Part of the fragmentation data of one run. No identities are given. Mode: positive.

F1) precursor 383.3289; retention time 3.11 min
0-10%	81.0688	109.1027	157.1010	163.1192	247.2318	309.2081	323.3156	324.2288	337.3480	341.2496	351.2920	365.2922	365.3057	365.3307	366.3173
10-30%	301.1405
30-70%	323.2264
70-100%	383.3285

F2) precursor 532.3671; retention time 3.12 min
0-10%	91.0535	121.1029	133.0565	133.0686	134.0704	135.0790	263.1291	264.1317	273.1266	279.1118	308.1140	497.3622	497.4120	530.5914
10-30%	59.0622	412.1727	412.1890	472.2954
30-70%	120.0871	398.1972
70-100%	119.0842	532.3625

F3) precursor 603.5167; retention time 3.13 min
0-10%	305.2632	305.2747	344.1925	385.1867	428.2990	439.2100	440.3532	543.2535	543.3615	568.3785	585.4547	585.4844	586.3036
10-30%	323.2769
70-100%	603.5120

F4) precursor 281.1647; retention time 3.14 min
0-10%	57.0743	81.0701	93.0351	94.0378	95.0373	121.0276	122.0301	123.0330	133.0948	147.1137	198.0879	205.0835	206.0871	245.2297	263.2439
10-30%	207.0880	281.1650
30-70%	149.0220
70-100%	150.0252	151.0268

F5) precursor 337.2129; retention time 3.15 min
0-10%	59.0876	123.0818	147.1183	201.0398	201.0528	243.2326	279.1090	295.1896	319.2510
10-30%	279.0948
30-70%	337.2100
70-100%	59.0622

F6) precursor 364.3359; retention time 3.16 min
0-10%	57.0721	71.0866	95.0861	96.0856	109.1003	123.1216	150.0237	151.0982	251.0393	254.2541	272.2627	273.2695	327.2875	328.2961	329.1749	329.2499	346.3052	364.3401
10-30%	255.2579
30-70%	323.2272	347.3057
70-100%	329.2961

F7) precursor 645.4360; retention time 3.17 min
0-10%	59.0630	301.0692	301.0837	367.2593	454.3690	460.2762	470.3707	482.3914	547.1479	585.2784	610.4214	610.4685	628.4168	628.4576
10-30%	367.2870
30-70%	645.4321
70-100%	301.1390

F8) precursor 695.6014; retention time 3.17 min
0-10%	350.3112	580.5421	635.4316	635.4683	677.4704
30-70%	695.6001
70-100%	351.3075

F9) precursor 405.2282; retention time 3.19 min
0-10%	59.0574	59.0640	69.0732	81.0726	95.0876	109.1000	157.0847	263.2662	293.2408	305.2725	327.2891	328.2908	345.2210	345.3009	370.3241	387.3555	388.3302
10-30%	364.2538
70-100%	323.2245	405.2305

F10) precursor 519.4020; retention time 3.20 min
0-10%	160.0657	239.1573	295.2225	303.2303	381.2911	381.3026	405.2952	442.3130	445.2791	460.2522	463.3002	491.3550	502.4033
10-30%	159.0635	382.3040
70-100%	475.3774

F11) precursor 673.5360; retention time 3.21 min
0-10%	315.2258	389.2585	399.2415	468.3758	484.3662	613.4265	638.4694
10-30%	367.2830	613.5056
70-100%	329.2420	673.5327

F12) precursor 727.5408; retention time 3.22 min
0-10%	383.2464	727.5332
10-30%	309.2104	323.2251	443.2689	607.4975
70-100%	667.5217

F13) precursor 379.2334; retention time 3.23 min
0-10%	100.1093	127.0875	133.0844	151.0919	164.0706	166.0957	177.0698	219.1776	263.0914	278.1425	343.2755	347.2881	361.2076	361.2848
10-30%	101.1070	204.0803	362.2220
30-70%	232.0734	250.0870	319.1544	362.3362
70-100%	338.2012

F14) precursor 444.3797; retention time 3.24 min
0-10%	310.2099	323.2220	335.2918	342.2422	363.2825	363.2966	377.3500	381.3650	384.2534	384.2855	395.3149	409.3649	426.2453	427.3137	427.3499	427.3883
10-30%	324.2281
30-70%	59.0622
70-100%	444.3775

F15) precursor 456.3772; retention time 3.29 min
0-10%	295.2000
10-30%	59.0643	71.0579	88.1100	127.0773	127.1132	212.1556	225.2170	263.2318	267.2287	295.1927	407.3609	415.2905	421.3571	421.3866	439.3428
30-70%	344.9462	396.3033	403.3596	407.3456
70-100%	415.2652	439.3674

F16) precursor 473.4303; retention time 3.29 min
0-10%	81.0695	88.0774	102.1245	102.1307	103.0806	103.1322	195.0972	301.1332	329.2371	369.2324	438.3869	456.3342
10-30%	424.3537	455.3393
30-70%	59.0631
70-100%	88.1130	413.2667

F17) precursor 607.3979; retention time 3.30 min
0-10%	59.0623	165.0904	279.1701	317.1055	323.2255	329.1641	400.3372	477.3313	481.2208	503.2380	547.1902	547.2299	547.2629	549.3211	572.4570	572.4752	589.4681	590.4897
10-30%	329.2455	431.3859
30-70%	301.1418
70-100%	607.3917

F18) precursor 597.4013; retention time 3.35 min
0-10%	263.2415	279.2306	281.2453	301.2237	317.2700	319.2199	319.2395	437.3285	524.3082	544.4714	544.5014	561.4760	579.4414	579.5006	580.3555	580.3823	580.4661	580.5485
10-30%	562.4969	580.4966
70-100%	219.1747	597.4094

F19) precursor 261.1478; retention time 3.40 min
0-10%	88.1094	160.0000	160.0343
10-30%	139.9973	141.0415	159.0195	201.0180	201.0681
30-70%	99.9795	141.0014	158.9961	159.0324
70-100%	98.9775

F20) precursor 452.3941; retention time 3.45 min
0-10%	59.0622	88.1107	89.0612	133.0819	133.0889	149.0202	151.1002	221.1325	279.1555	306.1476	399.3320	420.3084	434.3728	435.3000	435.3924
10-30%	393.2840	417.3517	417.3766
30-70%	239.1460	417.3318	435.3603
70-100%	452.3905

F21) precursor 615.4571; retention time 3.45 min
0-10%	89.0612	133.0859	177.1113	221.1410	263.2400	264.2350	281.2441	282.2507	299.2546	317.2716	318.2716	341.3304	385.3687	480.8031	580.4960	580.5200	598.4886	598.5308	607.4275	607.4509
10-30%	606.9460
70-100%	615.4561

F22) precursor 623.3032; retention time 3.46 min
0-10%	184.0719	267.1187	345.1608	400.3297	413.2676	503.4053	519.1955	523.3712	560.4842	563.1639	563.3285	582.3325	588.4990	605.4108	605.4595	606.4879
10-30%	59.0620
70-100%	623.3047

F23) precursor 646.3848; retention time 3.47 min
0-10%	69.0483	113.0610	165.0773	210.0441	215.1208	219.1755	237.0951	327.1962	355.2264	391.2768	397.3094	414.2581	439.3433	439.3576	441.3081	455.3555	481.3907	593.4821	629.4209	629.4475	629.5025
70-100%	646.3926

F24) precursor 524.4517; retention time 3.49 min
0-10%	88.1115	89.0602	104.1054	133.0780	133.0904	283.1658	391.3410	419.3758	421.3175	446.3563	464.3177	469.9122	480.4018	506.3271	506.3531	507.3783
10-30%	184.0733	471.4159	489.4329	506.3822
30-70%	507.4290
70-100%	524.4517

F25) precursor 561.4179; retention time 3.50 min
0-10%	59.0614	171.1461	177.1330	283.1484	283.1669	283.2250	305.0816	319.2312	413.2763	431.3747	452.3611	501.2844	543.4745	544.2883	544.4184	544.4481	544.4941
10-30%	88.1124	525.4791	543.4925	544.2552
70-100%	561.4234

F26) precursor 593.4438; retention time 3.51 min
0-10%	89.0600	133.0845	155.0996	177.1098	199.1275	221.1364	277.2169	279.2362	341.3370	385.3672	389.3349	458.7741	458.7925	557.4426	558.4506	575.4595	575.4998	576.4117	576.4791	585.4299
10-30%	584.9324
70-100%	593.4453

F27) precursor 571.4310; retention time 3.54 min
0-10%	89.0596	133.0847	177.1105	221.1381	265.1594	281.2454	309.1852	341.3387	385.3683	413.2656	428.2618	436.7766	490.4696	500.4480	518.4604	536.4742	554.3950	554.4796	563.4171	569.6215
10-30%	562.9164
70-100%	571.4292

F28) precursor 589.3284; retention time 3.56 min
0-10%	281.2425	282.2569	311.1467	311.1900	311.2560	413.2652	413.3087	425.3337	426.3210	442.3282	527.4371	529.3846	531.2698	554.3947	571.4345	571.5081	572.3328	572.4843
10-30%	59.0621
70-100%	589.3283

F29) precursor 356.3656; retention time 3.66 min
0-10%	55.0556	81.0698	88.1091	109.1004	121.1024	151.1443	227.1290	253.1482	298.3311	339.2632	339.2910
10-30%	161.0936	249.1817	298.3075	321.2921	321.3080	324.3047	338.3467	339.2328	356.3694
30-70%	59.0633
70-100%	339.3283

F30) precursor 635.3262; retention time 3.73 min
0-10%	59.0637	163.1110	215.1425	219.1715	223.0507	241.1959	243.1776	250.1785	271.2030	279.1112	335.1863	355.2133	361.0981	417.1435	467.1402	618.4429	618.4838	633.3123
10-30%	523.2039	579.2636
70-100%	635.3232

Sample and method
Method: QTOF positive mode
Run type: pooled QC
Data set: Metabolomics Workbench ST000684 - GNPS - Effect of fatty acids on macrophage (wild type versus knockout) lipid levels
Accession: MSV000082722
